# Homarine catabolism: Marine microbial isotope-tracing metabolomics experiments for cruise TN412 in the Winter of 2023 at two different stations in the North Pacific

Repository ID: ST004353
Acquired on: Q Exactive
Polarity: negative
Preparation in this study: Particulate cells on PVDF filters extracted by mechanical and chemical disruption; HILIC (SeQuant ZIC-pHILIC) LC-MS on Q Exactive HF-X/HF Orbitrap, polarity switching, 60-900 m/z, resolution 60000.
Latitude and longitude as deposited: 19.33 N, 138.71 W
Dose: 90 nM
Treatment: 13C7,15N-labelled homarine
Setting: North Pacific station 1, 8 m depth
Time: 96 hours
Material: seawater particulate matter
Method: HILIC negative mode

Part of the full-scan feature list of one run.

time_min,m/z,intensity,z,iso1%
2.61,219.175,3.3e4,-,-
2.61,171.102,2.6e4,-,-
2.63,272.019,5.8e4,-,-
2.63,71.013,5.3e4,-,-
2.64,239.113,3.8e4,-,-
2.64,78.918,3.6e4,-,-
2.67,91.029,1.8e5,-,-
2.67,109.040,1.5e5,-,-
2.67,120.056,1.5e5,-,-
2.67,105.045,1.1e5,-,-
2.67,92.024,1.1e5,-,-
2.67,171.067,8.4e4,-,-
2.67,123.056,8.2e4,-,-
2.67,121.040,4.3e4,-,-
2.69,61.998,1.2e5,-,-
2.69,162.902,7.3e4,-,-
2.69,164.899,4.0e4,-,-
2.69,226.973,3.7e4,-,-
2.70,250.037,4.4e4,-,-
2.75,83.024,2.3e5,-,-
2.75,214.081,1.4e5,-,-
2.75,65.013,5.0e4,-,-
2.76,99.019,5.6e4,-,-
2.76,99.044,3.7e4,-,-
2.76,239.113,3.2e4,-,-
2.78,61.002,1.5e5,-,-
2.79,283.630,3.7e4,-,-
2.79,211.278,3.3e4,-,-
2.79,72.008,2.7e4,-,-
2.81,107.049,3.0e4,-,-
2.82,107.035,1.7e5,-,-
2.82,157.012,3.6e4,-,-
2.82,239.107,2.9e4,-,-
2.84,80.916,4.5e4,-,-
2.84,87.008,3.4e4,-,-
2.87,129.055,2.6e4,-,-
2.89,212.877,3.8e4,-,-
2.90,123.934,2.2e4,-,-
2.93,154.998,4.9e4,-,-
2.95,123.980,3.0e4,-,-
2.96,251.032,3.9e4,-,-
2.96,99.925,3.4e4,-,-
2.96,117.055,2.4e4,-,-
2.98,143.071,2.9e4,-,-
2.99,61.027,7.1e4,-,-
3.01,166.957,4.0e4,-,-
3.06,109.040,1.5e5,-,-
3.06,107.035,1.3e5,-,-
3.06,91.029,1.2e5,-,-
3.06,99.019,3.8e4,-,-
3.10,250.037,3.5e4,-,-
3.12,214.081,2.5e5,-,-
3.12,125.035,8.5e4,-,-
3.12,68.024,6.3e4,-,-
3.12,148.112,6.0e4,-,-
3.12,209.045,5.7e4,-,-
3.12,184.007,5.6e4,-,-
3.12,90.970,3.0e4,-,-
3.13,61.036,9.5e4,-,-
3.13,61.037,4.7e4,-,-
3.13,96.008,4.3e4,-,-
3.13,123.980,2.4e4,-,-
3.15,210.059,2.2e5,-,-
3.15,212.132,5.7e4,-,-
3.15,129.055,4.6e4,-,-
3.15,112.014,3.9e4,-,-
3.15,112.985,3.7e4,-,-
3.15,206.163,2.8e4,-,-
3.16,82.960,4.3e4,-,-
3.18,96.959,5.9e4,-,-
3.18,95.024,4.8e4,-,-
3.18,221.155,3.5e4,-,-
3.18,222.970,3.0e4,-,-
3.20,121.029,2.3e5,-,-
3.20,283.630,4.5e4,-,-
3.21,93.019,5.4e4,-,-
3.21,228.070,4.3e4,-,-
3.21,72.008,4.3e4,-,-
3.23,138.019,6.9e4,-,-
3.23,112.998,6.9e4,-,-
3.24,337.907,1.6e5,-,-
3.24,311.169,4.5e4,-,-
3.26,61.017,1.2e5,-,-
3.26,114.935,1.1e5,-,-
3.26,101.023,4.5e4,-,-
3.27,171.139,6.2e4,-,-
3.27,212.017,5.5e4,-,-
3.29,123.981,3.6e4,-,-
3.30,61.004,7.3e4,-,-
3.30,89.023,5.7e4,-,-
3.30,211.278,4.6e4,-,-
3.32,107.035,1.6e5,-,-
3.32,120.056,8.7e4,-,-
3.32,61.027,6.5e4,-,-
3.35,166.957,3.8e4,-,-
3.35,171.102,3.2e4,-,-
3.36,227.202,4.8e4,-,-
3.36,87.008,4.7e4,-,-
3.36,215.010,3.8e4,-,-
3.38,141.001,1.3e5,-,-
3.39,127.003,6.2e4,-,-
3.39,239.113,3.1e4,-,-
3.41,249.970,1.8e5,-,-
3.41,256.237,1.3e5,-,-
3.41,209.045,6.2e4,-,-
3.42,284.268,1.1e5,-,-
3.42,239.140,8.1e4,-,-
3.42,112.985,4.1e4,-,-
3.45,63.991,2.4e4,-,-
3.47,312.012,6.8e4,-,-
3.52,214.080,1.6e5,-,-
3.53,141.001,1.1e5,-,-
3.53,238.128,4.8e4,-,-
3.53,96.959,3.9e4,-,-
3.53,239.108,3.2e4,-,-
3.55,95.975,5.0e4,-,-
3.55,72.008,3.4e4,-,-
3.58,107.049,4.4e4,-,-
3.58,81.045,4.0e4,-,-
3.59,65.013,8.8e4,-,-
3.59,226.959,3.4e4,-,-
3.61,101.023,3.5e4,-,-
3.61,182.013,3.3e4,-,-
3.62,112.985,3.5e4,-,-
3.64,61.017,1.6e5,-,-
3.64,148.112,6.4e4,-,-
3.64,71.013,5.1e4,-,-
3.65,61.017,9.3e4,-,-
3.65,61.027,6.8e4,-,-
3.65,265.130,4.0e4,-,-
3.67,61.115,2.1e5,-,-
3.70,311.169,5.3e4,-,-
3.71,79.956,3.9e4,-,-
3.73,92.024,2.4e5,-,-
3.73,132.056,2.3e5,-,-
3.73,214.081,1.7e5,-,-
3.73,82.029,1.5e5,-,-
3.73,105.045,1.1e5,-,-
3.73,86.024,8.9e4,-,-
3.73,123.055,7.8e4,-,-
3.75,157.012,4.3e4,-,-
3.75,94.029,2.2e4,-,-
3.78,473.283,6.1e4,-,-
3.79,249.045,3.3e4,-,-
3.79,325.185,2.6e4,-,-
3.81,214.080,1.5e5,-,-
3.82,222.970,4.2e4,-,-
3.82,227.202,3.9e4,-,-
3.82,357.062,3.7e4,-,-
3.84,61.008,4.1e4,-,-
3.84,101.023,2.9e4,-,-
3.87,83.024,2.0e5,-,-
3.87,61.027,6.6e4,-,-
3.91,212.877,4.0e4,-,-
3.91,133.991,3.6e4,-,-
3.94,107.035,9.9e4,-,-
3.94,249.048,3.0e4,-,-
3.96,107.049,4.0e4,-,-
3.97,226.951,3.3e4,-,-
4.01,96.959,3.6e4,-,-
4.02,99.008,3.4e4,-,-
4.04,194.906,5.4e4,-,-
4.05,211.278,4.0e4,-,-
4.05,212.877,3.4e4,-,-
4.07,129.055,5.3e4,-,-
4.10,111.019,6.1e4,-,-
4.10,136.991,5.3e4,-,-
4.10,115.003,2.7e4,-,-
4.12,87.008,3.9e4,-,-
4.13,214.082,1.5e5,-,-
4.13,61.027,7.3e4,-,-
4.13,173.045,3.5e4,-,-
4.15,184.007,4.4e4,-,-
4.15,227.202,3.3e4,-,-
4.16,272.019,4.1e4,-,-
4.19,61.001,2.3e5,-,-
4.19,219.175,3.7e4,-,-
4.19,325.185,2.9e4,-,-
4.22,61.017,9.3e4,-,-
4.24,61.004,5.7e4,-,-
4.27,212.877,3.4e4,-,-
4.27,123.984,2.8e4,-,-
4.29,134.894,3.6e4,-,-
4.29,249.045,3.2e4,-,-
4.29,96.959,2.6e4,-,-
4.32,214.080,1.5e5,-,-
4.32,137.035,7.8e4,-,-
4.33,312.012,4.8e4,-,-
4.33,283.630,4.2e4,-,-
4.36,311.169,3.7e4,-,-
4.38,93.045,5.2e4,-,-
4.39,228.070,3.1e4,-,-
4.41,214.080,1.3e5,-,-
4.41,82.040,4.8e4,-,-
4.42,61.027,7.4e4,-,-
4.42,137.035,7.3e4,-,-
4.45,88.039,4.2e4,-,-
4.45,101.980,2.8e4,-,-
4.47,122.024,4.0e4,-,-
4.47,115.003,2.7e4,-,-
4.48,212.133,4.5e4,-,-
4.48,249.046,2.8e4,-,-
4.48,239.108,2.5e4,-,-
4.52,250.037,4.3e4,-,-
4.52,93.045,3.9e4,-,-
4.53,112.985,3.8e4,-,-
4.58,61.027,5.9e4,-,-
4.61,109.040,1.2e5,-,-
4.61,110.975,1.1e5,-,-
4.61,82.040,1.1e5,-,-
4.61,107.035,9.9e4,-,-
4.61,141.001,9.5e4,-,-
4.62,227.202,3.8e4,-,-
4.62,78.918,2.9e4,-,-
4.65,71.013,5.0e4,-,-
4.65,107.049,3.6e4,-,-
4.65,160.972,3.1e4,-,-
4.68,311.169,5.4e4,-,-
4.70,157.012,4.0e4,-,-
4.70,249.045,3.1e4,-,-
4.71,135.970,6.9e4,-,-
4.74,84.950,1.0e5,-,-
4.74,61.011,4.0e4,-,-
4.76,79.956,3.9e4,-,-
4.76,226.944,3.0e4,-,-
4.79,166.957,3.0e4,-,-
4.84,215.010,3.4e4,-,-
4.85,103.039,1.1e5,-,-
4.85,283.630,4.0e4,-,-
4.85,219.175,3.4e4,-,-
4.85,222.970,2.9e4,-,-
4.85,99.044,2.5e4,-,-
4.87,61.017,1.2e5,-,-
4.87,93.017,2.2e4,-,-
4.88,114.935,9.1e4,-,-
4.88,211.278,4.2e4,-,-
4.88,239.113,3.8e4,-,-
4.90,249.046,2.6e4,-,-
4.93,91.029,7.9e4,-,-
4.93,80.916,3.7e4,-,-
4.94,157.012,3.8e4,-,-
4.96,148.112,4.3e4,-,-
4.96,82.960,3.4e4,-,-
4.98,61.003,1.1e5,-,-
4.99,155.001,7.8e4,-,-
4.99,222.970,3.7e4,-,-
4.99,212.877,3.3e4,-,-
5.01,72.008,2.9e4,-,-
5.01,123.917,2.2e4,-,-
5.02,272.019,5.1e4,-,-
5.04,115.003,3.6e4,-,-
5.04,227.202,3.2e4,-,-
5.04,206.163,2.3e4,-,-
5.05,61.017,1.8e5,-,-
5.07,141.001,9.1e4,-,-
5.07,248.901,3.0e4,-,-
5.10,166.957,3.7e4,-,-
5.13,87.008,6.3e4,-,-
5.13,250.037,4.0e4,-,-
5.14,172.957,6.0e4,-,-
5.14,211.278,4.1e4,-,-
5.14,219.175,3.5e4,-,-
5.14,247.960,3.1e4,-,-
5.16,135.043,1.1e5,-,-
5.16,170.996,6.5e4,-,-
5.16,88.039,4.3e4,-,-
5.17,221.155,4.9e4,-,-
5.17,312.012,3.6e4,-,-
5.19,61.002,1.9e5,-,-
5.19,103.039,1.1e5,-,-
5.19,135.050,4.2e4,-,-
5.20,101.023,2.9e4,-,-
5.22,227.202,3.7e4,-,-
5.24,107.049,3.0e4,-,-
5.25,61.027,7.6e4,-,-
5.25,146.024,5.0e4,-,-
5.25,79.956,3.1e4,-,-
5.27,71.013,4.9e4,-,-
5.27,206.163,2.7e4,-,-
5.31,115.039,8.5e4,-,-
5.31,239.107,3.4e4,-,-
5.33,93.000,1.9e5,-,-
5.34,212.877,3.1e4,-,-
5.34,123.987,2.4e4,-,-
5.40,74.990,4.7e4,-,-
5.42,61.027,8.4e4,-,-
5.42,283.630,3.8e4,-,-
5.43,72.992,3.7e4,-,-
5.45,66.009,4.4e4,-,-
5.48,114.935,7.6e4,-,-
5.48,211.278,3.3e4,-,-
5.48,219.175,2.9e4,-,-
5.50,79.956,4.1e4,-,-
5.51,82.040,4.0e4,-,-
5.54,214.082,1.5e5,-,-
5.54,325.185,3.9e4,-,-
5.54,222.970,3.2e4,-,-
5.56,91.029,7.6e4,-,-
5.56,82.960,3.0e4,-,-
5.59,215.010,3.7e4,-,-
5.59,249.046,3.4e4,-,-
5.59,239.108,2.9e4,-,-
5.60,95.979,1.2e5,-,-
5.60,116.934,5.0e4,-,-
5.60,107.049,2.6e4,-,-
5.63,206.163,3.4e4,-,-
5.70,109.040,8.9e4,-,-
5.70,120.056,5.9e4,-,-
5.70,184.007,5.1e4,-,-
5.70,80.916,3.4e4,-,-
5.71,107.035,1.3e5,-,-
5.71,61.027,8.2e4,-,-
5.71,132.056,8.1e4,-,-
5.71,311.169,4.2e4,-,-
5.71,250.036,3.2e4,-,-
5.74,112.985,4.8e4,-,-
5.74,312.012,4.4e4,-,-
5.76,61.003,1.7e5,-,-
5.76,123.984,2.6e4,-,-
5.77,129.055,3.3e4,-,-
5.79,114.935,8.9e4,-,-
5.79,103.998,5.4e4,-,-
5.79,163.076,4.3e4,-,-
5.79,90.970,3.9e4,-,-
5.80,188.905,5.1e4,-,-
5.82,214.081,1.4e5,-,-
5.82,207.066,1.1e5,-,-
5.82,61.037,4.9e4,-,-
5.82,219.175,4.5e4,-,-
5.83,166.957,4.6e4,-,-
5.85,82.040,6.1e4,-,-
5.85,82.029,4.7e4,-,-
5.85,80.916,4.7e4,-,-
5.85,123.055,2.4e4,-,-
5.91,61.004,5.6e4,-,-
5.91,92.024,3.9e4,-,-
5.93,251.032,6.1e4,-,-
5.93,283.630,4.0e4,-,-
5.94,114.935,7.8e4,-,-
5.94,148.112,3.9e4,-,-
5.96,61.009,4.8e4,-,-
5.96,123.938,2.6e4,-,-
5.97,61.978,5.6e4,-,-
6.02,141.001,1.0e5,-,-
6.02,209.949,5.5e4,-,-
6.02,212.132,5.1e4,-,-
6.03,214.080,1.7e5,-,-
6.03,62.984,1.2e5,-,-
6.03,61.018,6.5e4,-,-
6.03,212.877,3.8e4,-,-
6.05,161.913,1.3e5,-,-
6.05,226.931,4.3e4,-,-
6.05,107.049,4.1e4,-,-
6.05,123.984,2.6e4,-,-
6.06,273.077,1.3e5,-,-
6.06,82.040,7.1e4,-,-
6.06,152.038,5.6e4,-,-
6.06,231.944,5.1e4,-,-
6.08,114.935,6.9e4,-,-
6.08,171.139,5.5e4,-,-
6.08,115.920,4.5e4,-,-
6.08,170.996,4.3e4,-,-
6.09,107.035,9.4e4,-,-
6.09,91.029,7.7e4,-,-
6.11,61.027,7.3e4,-,-
6.12,146.024,5.9e4,-,-
6.12,227.202,3.4e4,-,-
6.14,101.023,3.3e4,-,-
6.15,154.087,7.9e4,-,-
6.15,91.039,6.9e4,-,-
6.15,117.928,4.3e4,-,-
6.17,212.877,3.3e4,-,-
6.19,222.970,3.4e4,-,-
6.20,96.959,4.8e4,-,-
6.25,107.049,3.8e4,-,-
6.26,99.067,7.2e4,-,-
6.26,80.916,3.5e4,-,-
6.29,88.987,9.6e4,-,-
6.29,184.007,4.6e4,-,-
6.31,226.926,3.4e4,-,-
6.31,87.008,3.4e4,-,-
6.32,61.002,2.0e5,-,-
6.32,293.176,7.3e4,-,-
6.32,239.108,2.8e4,-,-
6.34,224.046,4.0e4,-,-
6.36,172.007,1.1e5,-,-
6.36,142.053,4.0e4,-,-
6.36,249.046,3.2e4,-,-
6.37,123.982,2.6e4,-,-
6.39,143.057,1.4e5,-,-
6.39,114.935,7.8e4,-,-
6.39,221.155,4.1e4,-,-
6.42,101.023,2.8e4,-,-
6.43,339.905,7.1e4,-,-
6.43,473.283,4.5e4,-,-
6.45,235.121,9.7e4,-,-
6.45,325.185,3.0e4,-,-
6.46,214.081,1.5e5,-,-
6.46,78.918,3.4e4,-,-
6.48,135.944,1.7e5,-,-
